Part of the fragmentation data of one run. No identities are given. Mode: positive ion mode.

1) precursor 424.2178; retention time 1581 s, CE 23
Peak m/z  abundance
297.7499  0.215
328.6740  0.220
363.2993  0.191
370.0255  0.185
424.2165  1.000

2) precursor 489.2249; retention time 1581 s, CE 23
Peak m/z  abundance
62.9669  0.425
78.0885  0.453
102.0415  0.421
131.8788  0.536
141.0275  0.397
202.0889  1.000
209.1726  0.474
249.1874  0.431
276.7506  0.499
380.2726  0.458
400.7607  0.468
413.3141  0.453

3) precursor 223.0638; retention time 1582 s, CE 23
Peak m/z  abundance
87.0358  0.108
98.0127  0.130
121.0164  0.126
156.9146  0.112
157.1043  0.124
223.0635  1.000

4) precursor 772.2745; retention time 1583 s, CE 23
Peak m/z  abundance
120.1354  0.871
213.2709  0.859
287.0446  0.927
300.7599  0.873
430.3611  0.943
623.0407  1.000

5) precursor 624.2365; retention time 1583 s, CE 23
Peak m/z  abundance
111.0729  0.454
234.8100  0.423
239.0946  0.736
295.1025  1.000
314.0120  0.478
314.9231  0.446
365.1418  0.556
495.1412  0.451

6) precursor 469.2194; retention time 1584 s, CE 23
Peak m/z  abundance
140.8264  0.132
438.3754  0.141
469.2185  1.000

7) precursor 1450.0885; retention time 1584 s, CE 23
Peak m/z  abundance
291.0107  0.665
295.7266  0.691
505.7335  0.676
721.6088  0.729
812.8467  0.804
941.6464  0.752
983.9273  1.000
1198.4858  0.826

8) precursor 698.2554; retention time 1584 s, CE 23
Peak m/z  abundance
81.1150  0.404
191.0619  0.424
215.1979  0.445
221.0845  0.839
236.8074  0.457
239.0953  0.812
295.1021  0.766
299.0622  0.648
369.1222  1.000
405.2026  0.497
585.8575  0.432

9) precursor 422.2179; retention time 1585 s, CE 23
Peak m/z  abundance
74.8942  0.862
78.9957  0.830
101.0334  0.713
190.1034  0.822
209.1172  1.000
284.1828  0.829
362.7008  0.752

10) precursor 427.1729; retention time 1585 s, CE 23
Peak m/z  abundance
146.1362  0.071
147.0802  0.067
294.1016  0.071
316.2910  0.074
351.7237  0.085
427.1726  1.000

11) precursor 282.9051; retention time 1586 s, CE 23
Peak m/z  abundance
73.8840  1.000

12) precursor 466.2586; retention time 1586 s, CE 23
Peak m/z  abundance
53.7719  0.916
62.4911  0.934
67.6110  0.979
94.7751  1.000
99.3010  0.909
225.4546  0.964
287.4272  0.928
316.1449  0.973

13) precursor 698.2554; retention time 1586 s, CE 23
Peak m/z  abundance
76.4526  0.730
76.7577  0.770
79.1924  0.726
90.4539  0.828
114.4085  0.905
122.5628  0.794
141.6999  0.787
198.4904  0.832
232.2325  1.000
253.9614  0.797
273.5643  0.764
300.4781  0.842
362.4688  0.780
432.0442  0.779

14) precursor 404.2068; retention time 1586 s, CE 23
Peak m/z  abundance
50.5037  0.807
52.4719  0.884
53.5936  0.775
84.4446  0.949
89.3679  0.904
100.3565  0.880
104.7992  0.814
107.1721  0.864
109.5987  0.807
139.7117  1.000
165.1030  0.946
176.6307  0.932
195.9576  0.911
402.6538  0.940

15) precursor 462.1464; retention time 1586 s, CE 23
Peak m/z  abundance
51.0340  0.501
75.9661  0.578
131.9343  0.452
168.9323  0.434
202.0890  1.000
305.9961  0.578

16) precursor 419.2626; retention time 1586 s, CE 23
Peak m/z  abundance
62.0286  0.729
104.0184  0.730
121.1194  0.703
130.8869  0.761
130.8930  0.794
265.7982  0.784
350.8925  1.000
368.6924  0.772
383.0663  0.813

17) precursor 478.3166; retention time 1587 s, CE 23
Peak m/z  abundance
168.9625  0.547
202.0657  1.000
222.0256  0.655
230.0133  0.566
338.9613  0.542
367.9068  0.638

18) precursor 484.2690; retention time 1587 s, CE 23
Peak m/z  abundance
54.9070  0.125
133.0860  0.186
182.8641  0.155
194.1126  0.147
245.8563  0.143
280.0782  0.136
425.7000  0.164
460.5057  0.124
467.3587  0.234
484.2741  1.000

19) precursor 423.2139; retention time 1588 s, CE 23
Peak m/z  abundance
59.1582  0.812
63.2232  0.781
77.6257  0.730
100.5624  1.000
205.5814  0.729
230.2651  0.660
334.2638  0.724

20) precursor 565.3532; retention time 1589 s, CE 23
Peak m/z  abundance
182.1721  0.554
202.0655  1.000
319.1683  0.639
453.8883  0.613

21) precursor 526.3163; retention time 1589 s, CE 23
Peak m/z  abundance
80.0292  0.450
141.8954  0.450
196.1048  0.415
291.8324  0.394
327.1992  1.000
358.8464  0.426
441.2202  0.529
467.3139  0.433

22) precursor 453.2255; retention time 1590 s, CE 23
Peak m/z  abundance
69.9568  0.079
78.0229  0.093
92.0549  0.077
265.7964  0.083
453.2251  1.000

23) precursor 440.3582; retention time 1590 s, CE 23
Peak m/z  abundance
52.4373  0.854
55.0600  1.000
56.4529  0.761
57.7157  0.890
70.5106  0.893
75.3411  0.778
87.3703  0.825
103.4433  0.926
139.9718  0.784
148.7859  0.802
247.5025  0.918
330.9739  0.909

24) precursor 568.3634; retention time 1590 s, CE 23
Peak m/z  abundance
138.8669  0.754
214.8938  1.000
276.0235  0.792
287.2217  0.741
311.1493  0.821

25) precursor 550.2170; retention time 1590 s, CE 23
Peak m/z  abundance
65.7095  0.834
76.0018  0.857
77.8656  0.867
87.5865  0.928
97.5636  0.985
101.2611  0.996
102.1136  1.000
160.4532  0.833
165.6690  0.858
321.3374  0.887

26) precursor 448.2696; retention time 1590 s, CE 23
Peak m/z  abundance
50.4235  0.918
50.5600  0.994
51.6125  0.882
53.7736  0.890
76.4664  1.000
98.6661  0.912
111.2926  0.910
126.3604  0.819
136.4601  0.898
136.7334  0.894
172.3748  0.925
182.8993  0.862
249.5092  0.884
350.6888  0.951
422.7874  0.859

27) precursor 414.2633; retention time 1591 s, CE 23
Peak m/z  abundance
66.9150  0.252
151.8898  0.235
247.7859  0.252
370.3887  0.245
371.7296  0.251
414.2686  1.000

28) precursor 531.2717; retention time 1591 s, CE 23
Peak m/z  abundance
64.0337  0.057
115.0520  0.065
199.7877  0.053
480.1534  0.058
531.2712  1.000

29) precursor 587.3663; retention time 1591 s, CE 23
Peak m/z  abundance
68.9477  0.551
89.0599  0.854
105.0699  0.870
117.9875  0.572
128.1111  0.592
133.0860  1.000
164.0804  0.541
238.9046  0.532

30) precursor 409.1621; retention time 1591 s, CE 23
Peak m/z  abundance
70.0359  0.082
98.9070  0.074
148.0640  0.079
197.1009  0.073
234.1345  0.087
265.7312  0.084
409.1621  1.000

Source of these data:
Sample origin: Homo sapiens
Mass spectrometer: Thermo Orbitrap Exploris 240
Treatment: HCMV infection (TB40/E-GFP)
Material: cultured fibroblast cells
Strain: HFF-hTERT fibroblasts
Time: 72 hours post infection
Sample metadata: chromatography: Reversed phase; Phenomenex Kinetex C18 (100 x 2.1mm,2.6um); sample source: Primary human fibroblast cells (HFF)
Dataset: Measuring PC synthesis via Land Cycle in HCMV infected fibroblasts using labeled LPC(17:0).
